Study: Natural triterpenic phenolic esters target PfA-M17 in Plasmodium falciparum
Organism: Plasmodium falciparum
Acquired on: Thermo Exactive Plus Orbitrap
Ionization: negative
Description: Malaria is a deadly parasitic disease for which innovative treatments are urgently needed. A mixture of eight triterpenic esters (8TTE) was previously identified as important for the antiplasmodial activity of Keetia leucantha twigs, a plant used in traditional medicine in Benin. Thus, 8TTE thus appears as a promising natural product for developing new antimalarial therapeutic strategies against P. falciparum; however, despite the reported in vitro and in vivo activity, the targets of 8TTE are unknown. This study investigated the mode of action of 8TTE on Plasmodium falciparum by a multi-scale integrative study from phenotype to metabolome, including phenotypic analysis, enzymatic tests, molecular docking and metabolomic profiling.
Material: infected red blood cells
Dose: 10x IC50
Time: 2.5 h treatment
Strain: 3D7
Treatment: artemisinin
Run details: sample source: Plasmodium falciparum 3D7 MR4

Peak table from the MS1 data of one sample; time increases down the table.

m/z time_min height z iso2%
665.435 19.10 5.7e5 - -
385.233 19.10 5.2e5 - -
535.373 19.10 4.8e5 - -
521.394 19.10 4.7e5 - -
625.367 19.10 4.6e5 - -
418.204 19.10 4.5e5 - -
353.207 19.10 4.0e5 - -
408.310 19.11 8.6e5 - -
262.180 19.11 6.7e5 - -
495.378 19.11 4.8e5 - -
279.170 19.11 4.3e5 - -
487.373 19.11 4.0e5 - -
537.389 19.11 1.4e6 1 -
509.393 19.11 1.2e6 1 -
471.342 19.11 1.2e6 1 -
353.279 19.11 9.2e5 - -
434.264 19.12 4.0e6 1 -
629.399 19.12 1.7e6 1 -
374.243 19.12 1.6e6 - -
314.232 19.12 1.5e6 - -
301.220 19.12 1.5e6 - -
523.373 19.12 1.0e6 1 -
354.263 19.12 9.8e5 - -
577.420 19.12 8.2e5 - -
458.310 19.12 7.4e5 - -
523.409 19.12 7.0e5 - -
394.221 19.12 5.7e5 - -
605.415 19.12 5.4e5 - -
417.331 19.12 5.3e5 - -
415.352 19.12 4.8e5 - -
422.289 19.12 4.7e5 - -
302.188 19.12 4.7e5 - -
599.425 19.12 4.2e5 - -
397.305 19.13 3.6e6 1 -
288.217 19.13 3.1e6 1 -
559.394 19.13 2.3e6 1 -
375.248 19.13 2.2e6 - -
352.188 19.13 1.8e6 1 34
573.409 19.13 1.4e6 1 -
551.404 19.13 1.2e6 - -
357.310 19.13 9.7e5 - -
513.352 19.13 8.6e5 - -
571.394 19.13 6.5e5 - -
540.399 19.13 6.5e5 - -
404.263 19.13 5.2e5 - -
670.462 19.13 4.5e5 - -
544.366 19.13 4.1e5 - -
362.217 19.13 4.1e5 - -
302.232 19.13 4.0e5 - -
322.274 19.13 3.7e5 - -
269.186 19.13 3.6e5 - -
601.404 19.14 2.6e6 1 -
380.242 19.14 2.4e6 1 -
627.419 19.14 1.2e6 1 -
591.399 19.14 9.7e5 - -
542.415 19.14 9.4e5 - -
296.204 19.14 8.5e5 - -
556.430 19.14 7.0e5 - -
265.143 19.14 6.9e5 - -
580.394 19.14 6.5e5 - -
303.227 19.14 5.7e5 - -
296.150 19.14 5.1e5 - -
621.409 19.14 4.4e5 - -
346.202 19.14 4.3e5 - -
622.440 19.14 3.7e5 - -
334.201 19.14 3.6e5 - -
584.425 19.15 1.6e6 1 -
372.218 19.15 8.5e5 - -
343.222 19.15 5.9e5 - -
251.175 19.16 1.1e6 - -
563.404 19.16 1.1e6 1 -
327.180 19.16 8.6e5 - -
650.434 19.16 4.7e5 - -
649.440 19.16 4.6e5 - -
671.436 19.16 4.6e5 - -
376.252 19.16 3.9e5 - -
566.387 19.16 3.5e5 - -
351.264 19.17 2.3e6 1 -
313.212 19.17 2.3e6 1 -
373.233 19.17 1.7e6 1 -
607.394 19.17 1.7e6 1 -
370.222 19.17 1.4e6 - -
543.363 19.17 1.4e6 - -
577.383 19.17 1.4e6 1 -
252.196 19.17 1.2e6 - -
552.399 19.17 9.4e5 1 -
293.175 19.17 7.9e5 - -
280.227 19.17 6.3e5 - -
620.425 19.17 5.6e5 - -
522.352 19.17 5.1e5 - -
623.388 19.17 4.8e5 - -
526.456 19.17 4.3e5 - -
444.051 19.17 3.5e5 - -
592.394 19.18 4.0e6 1 -
355.222 19.18 2.7e6 1 -
648.456 19.18 2.4e6 1 -
318.227 19.18 2.2e6 1 -
594.409 19.18 2.1e6 1 -
612.420 19.18 1.9e6 1 -
358.203 19.18 1.8e6 1 -
